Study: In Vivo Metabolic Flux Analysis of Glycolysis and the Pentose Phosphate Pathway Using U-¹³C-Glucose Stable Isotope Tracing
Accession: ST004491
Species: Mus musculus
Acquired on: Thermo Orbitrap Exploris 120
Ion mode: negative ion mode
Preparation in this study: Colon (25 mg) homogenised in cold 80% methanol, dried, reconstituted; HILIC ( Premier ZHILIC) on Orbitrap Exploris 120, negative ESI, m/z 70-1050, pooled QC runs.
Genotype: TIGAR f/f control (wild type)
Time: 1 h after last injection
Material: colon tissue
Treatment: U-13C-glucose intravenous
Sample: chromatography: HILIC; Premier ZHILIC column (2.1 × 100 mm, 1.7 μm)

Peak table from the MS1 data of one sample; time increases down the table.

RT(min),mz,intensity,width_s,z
0.34,90.834,3.8e5,1,-
0.34,85.004,3.4e5,2,-
0.34,91.058,2.3e5,1,-
0.34,120.032,2.1e5,13,-
0.35,301.166,1.2e6,2,-
0.35,363.327,1.2e6,1,-
0.35,706.516,9.9e5,1,-
0.35,297.047,7.9e5,3,-
0.35,250.145,7.5e5,2,-
0.35,395.243,4.4e5,1,-
0.35,771.518,1.5e6,2,-
0.35,311.296,1.2e6,4,-
0.35,339.327,9.5e5,1,-
0.35,297.280,9.5e5,4,-
0.35,890.591,7.9e5,1,-
0.35,293.180,7.8e5,1,-
0.35,850.596,6.6e5,1,-
0.35,767.487,6.0e5,2,-
0.35,839.487,5.7e5,2,1
0.36,824.582,1.5e6,2,1
0.36,239.060,1.5e6,3,-
0.36,656.501,1.4e6,2,1
0.36,680.501,1.2e6,2,1
0.36,702.485,8.8e5,1,-
0.36,211.134,7.2e5,2,-
0.36,639.557,6.9e5,1,-
0.36,613.541,5.4e5,1,-
0.36,236.105,4.1e5,4,-
0.36,773.533,1.4e6,3,1
0.36,611.526,1.3e6,1,-
0.36,819.595,1.3e6,1,-
0.36,838.560,1.3e6,9,1
0.36,826.596,7.4e5,1,-
0.36,317.248,7.1e5,3,-
0.36,892.606,6.7e5,2,-
0.37,745.502,1.1e6,3,-
0.37,191.180,1.0e6,2,-
0.37,387.252,9.6e5,5,-
0.37,373.045,8.4e5,2,-
0.37,270.252,6.7e5,1,-
